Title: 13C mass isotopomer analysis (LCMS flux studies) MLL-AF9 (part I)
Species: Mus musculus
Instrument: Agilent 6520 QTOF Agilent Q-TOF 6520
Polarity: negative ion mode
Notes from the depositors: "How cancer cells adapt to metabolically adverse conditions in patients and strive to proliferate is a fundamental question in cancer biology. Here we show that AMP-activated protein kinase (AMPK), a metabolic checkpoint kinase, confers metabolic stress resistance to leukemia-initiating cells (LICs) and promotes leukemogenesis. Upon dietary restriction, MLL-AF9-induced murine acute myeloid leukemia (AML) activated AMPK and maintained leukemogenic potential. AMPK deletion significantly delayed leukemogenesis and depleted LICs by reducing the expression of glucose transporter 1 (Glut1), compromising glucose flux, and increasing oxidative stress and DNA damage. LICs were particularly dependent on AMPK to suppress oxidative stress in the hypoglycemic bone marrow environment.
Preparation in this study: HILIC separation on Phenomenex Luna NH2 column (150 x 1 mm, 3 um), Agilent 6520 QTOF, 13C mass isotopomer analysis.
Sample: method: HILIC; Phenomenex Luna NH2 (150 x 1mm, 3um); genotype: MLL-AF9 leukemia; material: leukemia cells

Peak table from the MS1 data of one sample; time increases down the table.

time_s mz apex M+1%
1781 703.518 2.0e3 -
1781 567.218 1.9e3 39
1782 444.239 2.3e3 -
1782 565.226 2.2e3 -
1783 566.224 1.4e3 -
1784 339.198 2.0e3 -
1784 359.115 1.7e3 -
1785 271.098 2.2e3 -
1785 752.509 1.6e3 -
1787 891.588 3.7e3 -
1788 347.086 1.6e3 -
1788 134.893 1.3e3 -
1790 796.307 1.3e3 -
1790 774.540 1.3e3 -
1791 752.521 2.1e3 -
1791 439.280 1.4e3 -
1791 195.031 1.3e3 -
1792 519.267 2.1e3 -
1792 856.301 1.5e3 -
1792 527.309 1.3e3 -
1792 586.516 1.3e3 -
1793 830.567 1.3e3 -
1795 326.034 3.3e3 -
1795 892.591 1.4e3 -
1795 933.261 1.4e3 75
1795 753.501 1.2e3 -
1796 1041.245 1.6e3 -
1796 605.458 1.5e3 -
1797 297.151 3.1e3 -
1797 795.309 3.0e3 38
1797 726.520 1.8e3 -
1797 1043.248 1.5e3 -
1798 466.133 3.2e3 45
1799 345.087 3.4e3 -
1799 599.230 3.1e3 -
1799 798.554 3.0e3 47
1800 751.459 2.4e3 -
1800 316.062 1.4e3 -
1801 461.026 1.4e3 -
1802 852.511 1.5e3 -
1802 459.017 1.5e3 -
1802 330.971 1.4e3 -
1802 1103.216 1.3e3 -
1802 683.579 1.3e3 -
1803 1102.336 1.9e3 -
1803 753.489 1.5e3 -
1804 249.973 1.7e3 -
1804 1042.248 1.5e3 -
1805 775.151 2.1e3 -
1805 774.155 1.8e3 -
1805 330.081 1.7e3 -
1805 328.031 1.5e3 -
1807 423.092 1.7e3 40
1807 751.533 1.7e3 -
1807 865.584 1.4e3 -
1807 764.559 1.2e3 62
1808 274.051 2.4e3 -
1808 442.261 1.4e3 -
1808 389.120 1.2e3 -
1808 446.231 1.2e3 -
1809 325.183 3.5e3 -
1809 593.256 2.2e3 48
1811 479.173 1.5e3 -
1812 1101.336 2.7e3 81
1815 951.218 1.9e3 54
1815 176.044 1.4e3 -
1815 505.096 1.2e3 -
1816 467.126 1.6e3 -
1816 586.511 1.3e3 -
1817 311.167 4.8e3 22
1817 345.088 3.9e3 -
1817 261.055 2.6e3 -
1817 328.033 1.4e3 -
1818 662.525 1.5e3 -
1819 849.605 4.3e3 -
1819 850.596 2.1e3 -
1820 950.221 1.7e3 -
1820 857.273 1.5e3 -
1821 331.099 1.7e3 -
1822 259.920 1.5e3 -
1822 260.916 1.4e3 -
1822 854.509 1.3e3 -
1822 326.186 1.3e3 -
1823 441.257 4.9e3 -
1823 444.240 2.1e3 -
1823 949.218 2.0e3 -
1824 466.141 2.3e3 -
1824 248.041 1.4e3 -
1825 635.486 1.7e3 44
1827 824.573 2.8e3 -
1827 330.078 1.7e3 -
1827 425.089 1.2e3 -
1828 359.119 1.3e3 -
1829 685.591 1.4e3 -
1829 868.599 1.4e3 -
1829 193.055 1.3e3 -
1829 753.517 1.2e3 -
1829 577.501 1.2e3 -
1830 285.098 3.0e3 30
1830 893.251 2.3e3 41
1830 586.504 1.5e3 -
1830 332.914 1.5e3 -
1830 195.031 1.2e3 -
1831 903.303 3.2e3 -
1831 906.304 1.7e3 -
1832 504.097 2.1e3 -
1832 778.559 1.6e3 -
1832 859.266 1.3e3 54
1834 359.116 1.3e3 -
1835 904.305 2.4e3 -
1835 526.318 2.3e3 -
1835 863.647 1.4e3 -
1835 288.067 1.4e3 -
1836 905.302 2.4e3 -
1836 259.919 1.6e3 -
1836 907.284 1.3e3 -
1836 858.270 1.2e3 -
1837 466.136 2.8e3 -
1837 752.535 2.0e3 -
1837 516.153 1.7e3 -
1838 312.907 2.3e3 -
1840 330.081 1.8e3 -
1840 331.102 1.7e3 -
1840 260.921 1.2e3 -
1842 850.623 1.8e3 -
1842 685.587 1.5e3 -
1843 751.523 1.9e3 -
1843 764.571 1.6e3 -
1844 423.092 2.0e3 -
1844 444.233 1.4e3 -
1844 306.074 1.2e3 -
1845 466.125 2.6e3 -
1845 407.156 1.5e3 -
1847 815.565 2.0e3 -
1847 339.197 1.6e3 -
1847 877.585 1.4e3 -
1847 756.475 1.2e3 -
1848 830.588 1.6e3 -
1848 467.133 1.4e3 -
1849 561.319 2.5e3 54
1850 639.210 1.6e3 -
1850 575.116 1.4e3 -
1850 160.840 1.3e3 -
1851 227.200 1.6e3 -
1852 814.561 3.4e3 -
1853 656.570 2.2e3 -
1853 685.599 1.6e3 -
1854 802.564 2.9e3 -
1854 271.154 1.6e3 -
1854 195.809 1.2e3 -
1855 465.143 5.3e3 -
1855 1161.304 1.4e3 -
1856 134.893 1.2e3 -
1857 443.236 3.5e3 -
1857 635.492 2.3e3 -
1857 525.140 1.6e3 -
1857 260.918 1.4e3 -
1857 870.612 1.2e3 -
1858 293.173 1.4e3 -
1858 665.294 1.3e3 -
1859 528.315 1.5e3 -
1859 276.930 1.4e3 -
1860 171.137 1.8e3 -
1860 563.316 1.5e3 -
1860 197.806 1.3e3 -
1860 644.437 1.2e3 -
1862 703.517 2.5e3 -
1863 654.560 1.6e3 -
1863 828.590 1.5e3 -
1863 864.639 1.5e3 -
1863 878.546 1.4e3 -
1864 1162.306 1.2e3 -
1865 643.434 2.1e3 -
1865 260.918 1.5e3 -
1865 687.603 1.3e3 -
1865 359.115 1.3e3 -
1865 328.032 1.2e3 -
1866 347.088 1.7e3 -
1867 441.273 2.8e3 -
1867 677.524 2.6e3 -
1867 769.552 1.4e3 -
1867 542.468 1.3e3 -
1868 793.558 1.4e3 -
1868 733.565 1.3e3 -
1869 770.565 3.3e3 -
1869 271.154 1.9e3 -
1870 527.315 3.8e3 -
1870 331.098 1.9e3 -
1870 803.567 1.5e3 -
1870 389.303 1.5e3 -
1870 293.175 1.5e3 -
1870 646.454 1.2e3 -
1871 1163.303 1.3e3 -
1871 880.527 1.3e3 -
1872 601.445 1.8e3 -
1872 878.542 1.3e3 -
1872 276.047 1.3e3 -
1873 526.320 2.8e3 -
1873 771.569 1.6e3 -
1873 617.424 1.4e3 -
1876 528.317 1.4e3 -
1877 439.282 3.0e3 -
1877 685.588 1.7e3 -
1878 870.610 1.3e3 -
1879 599.443 3.3e3 -
1880 444.237 1.9e3 -
1880 227.199 1.2e3 -
1881 463.324 1.4e3 -
1881 198.953 1.3e3 -
1881 440.282 1.2e3 -
1882 330.081 1.9e3 -
1882 276.930 1.7e3 -
1882 771.576 1.4e3 -
1884 289.058 2.4e3 -
1884 628.542 2.0e3 -
1884 778.576 1.6e3 -
1885 804.579 1.4e3 -
1885 880.524 1.2e3 -
1886 726.533 3.7e3 -
1886 332.915 1.9e3 -
1888 539.322 1.7e3 34
1888 878.528 1.4e3 -
1889 803.571 1.5e3 -
1889 678.539 1.3e3 -
1889 314.905 1.2e3 -
1890 248.043 1.7e3 -
1892 285.098 2.7e3 -
1892 441.276 2.4e3 -
1892 793.552 1.5e3 -
1892 669.454 1.3e3 -
1893 687.517 1.3e3 -
1894 465.145 4.9e3 -
1894 331.096 1.8e3 -
1894 688.612 1.4e3 -
1895 600.447 1.6e3 -
1896 443.236 3.5e3 -
1896 804.590 1.6e3 -
1896 400.053 1.4e3 -
1896 672.481 1.3e3 -
1898 439.279 1.6e3 -
1901 727.532 2.5e3 -
1901 516.153 1.6e3 -
1902 289.057 2.4e3 -
1903 466.139 2.2e3 -
1905 1027.362 2.7e3 -
1905 771.571 1.7e3 -
1905 306.073 1.3e3 -
1906 332.918 1.5e3 -
1907 261.059 1.6e3 -
1907 745.560 1.6e3 -
1908 1026.362 4.7e3 -
1908 293.175 1.2e3 -
1909 803.572 1.2e3 -
1910 329.092 2.2e3 -
1910 466.146 1.8e3 -
1910 271.154 1.7e3 -
1911 1028.364 1.2e3 -
1912 688.604 1.4e3 -
1912 359.119 1.2e3 -
1913 737.531 1.7e3 -
1913 423.092 1.5e3 46
1913 392.290 1.2e3 -
1914 400.049 1.3e3 -
1916 677.530 2.6e3 -
1916 830.592 1.2e3 -
1917 793.559 1.7e3 -
1917 776.564 1.2e3 -
1918 325.181 1.5e3 -
1918 679.534 1.3e3 -
1918 670.593 1.2e3 -
1919 314.904 1.4e3 -
1920 289.059 2.4e3 -
1920 832.631 2.0e3 -
1924 737.527 1.6e3 -
1925 662.535 2.8e3 -
1925 215.032 1.3e3 -
1926 774.553 2.6e3 -
1926 330.083 2.1e3 -
1926 325.184 1.2e3 -
1927 736.530 2.4e3 -
1928 516.156 1.4e3 -
1929 227.201 1.3e3 -
1930 331.101 2.1e3 -
1930 663.530 2.0e3 -
1930 466.124 2.0e3 -
1932 665.299 1.3e3 -
1933 259.919 2.0e3 -
1934 516.152 1.6e3 -
1934 400.054 1.3e3 -
1934 830.283 1.3e3 -
1935 347.085 1.5e3 -
1936 210.932 1.2e3 -
1936 691.510 1.2e3 -
1937 466.147 2.0e3 -
1937 635.497 1.9e3 -
1938 658.580 3.1e3 -
1938 737.532 2.2e3 -
1938 248.043 1.4e3 -
1939 997.015 2.1e3 -
1941 232.923 2.5e3 -
1941 755.553 2.4e3 -
1941 331.099 1.8e3 -
1941 784.562 1.7e3 -
1942 824.560 1.5e3 -
1944 687.516 1.2e3 -
1945 443.234 3.0e3 -
1945 445.225 1.5e3 -
1945 370.242 1.3e3 -
1946 679.537 1.4e3 -
1946 141.016 1.2e3 -
1947 329.092 2.4e3 -
1947 678.542 1.5e3 -
1947 779.581 1.2e3 -
1948 311.909 1.3e3 -
1948 670.597 1.3e3 -
1949 518.278 2.6e3 -
1950 830.287 1.6e3 -
1950 288.067 1.4e3 -
1951 754.551 4.5e3 -
1951 359.116 1.5e3 -
1952 232.921 2.6e3 -
1952 400.050 1.5e3 -
1952 215.033 1.3e3 -
1953 330.080 2.0e3 -
1953 824.543 1.4e3 -
1955 539.322 1.6e3 -
1955 316.062 1.4e3 -
1956 687.608 1.7e3 -
1956 703.513 1.6e3 -
1956 210.931 1.5e3 -
1956 423.092 1.4e3 -
1957 773.149 1.4e3 -
1958 207.068 4.2e3 -
1958 289.059 2.4e3 -
1958 388.129 1.7e3 -
1958 393.275 1.3e3 -
1959 519.271 1.4e3 -
1960 445.127 2.7e3 -
1960 249.973 1.3e3 -
1961 466.141 1.8e3 -
1961 347.089 1.5e3 -
1963 171.137 2.0e3 -
1964 756.556 2.3e3 -
1964 687.591 1.5e3 -
1964 639.208 1.3e3 -
1965 445.222 1.3e3 -
1967 393.278 1.5e3 -
1967 525.140 1.4e3 -
1967 667.596 1.3e3 -
1968 775.551 1.2e3 -
1968 331.917 1.2e3 -
1970 808.583 1.8e3 -
1971 824.529 1.5e3 -
1971 121.029 1.3e3 -
1973 329.095 1.9e3 -
1973 210.934 1.2e3 -
1974 865.612 1.2e3 -
1977 331.101 1.7e3 -
1981 388.131 1.9e3 -
1982 677.534 2.5e3 -
1982 625.459 2.3e3 -
1983 465.151 4.9e3 -
1983 865.583 1.4e3 -
1983 825.514 1.3e3 -
1985 730.573 1.4e3 -
1986 393.281 1.3e3 -
1988 345.088 2.8e3 -
1988 274.054 1.8e3 -
1989 407.154 1.4e3 33
1990 311.168 1.7e3 -
1991 679.540 1.4e3 -
1994 784.566 1.8e3 -
1994 445.228 1.4e3 -
1994 730.572 1.4e3 -
1996 249.973 1.5e3 -
1997 525.143 1.4e3 -
1999 687.604 2.0e3 -
1999 775.150 1.2e3 -
2004 808.581 2.0e3 56
2004 822.603 1.7e3 -
2004 690.624 1.3e3 -
2005 892.607 1.9e3 -
2005 330.082 1.5e3 -
2005 393.277 1.4e3 -
2006 407.154 1.3e3 -
2007 525.140 1.5e3 -
2008 176.044 1.3e3 -
2011 891.608 3.1e3 -
2011 826.503 1.5e3 -
2011 347.087 1.3e3 -
2012 890.640 2.1e3 -
2013 825.503 1.4e3 -
2014 625.459 1.6e3 -
2014 835.628 1.6e3 -
2016 248.043 1.7e3 -
2016 580.076 1.6e3 -
2017 639.208 1.3e3 -
2018 443.237 2.6e3 -
2018 793.565 2.4e3 -
2018 523.112 1.7e3 -
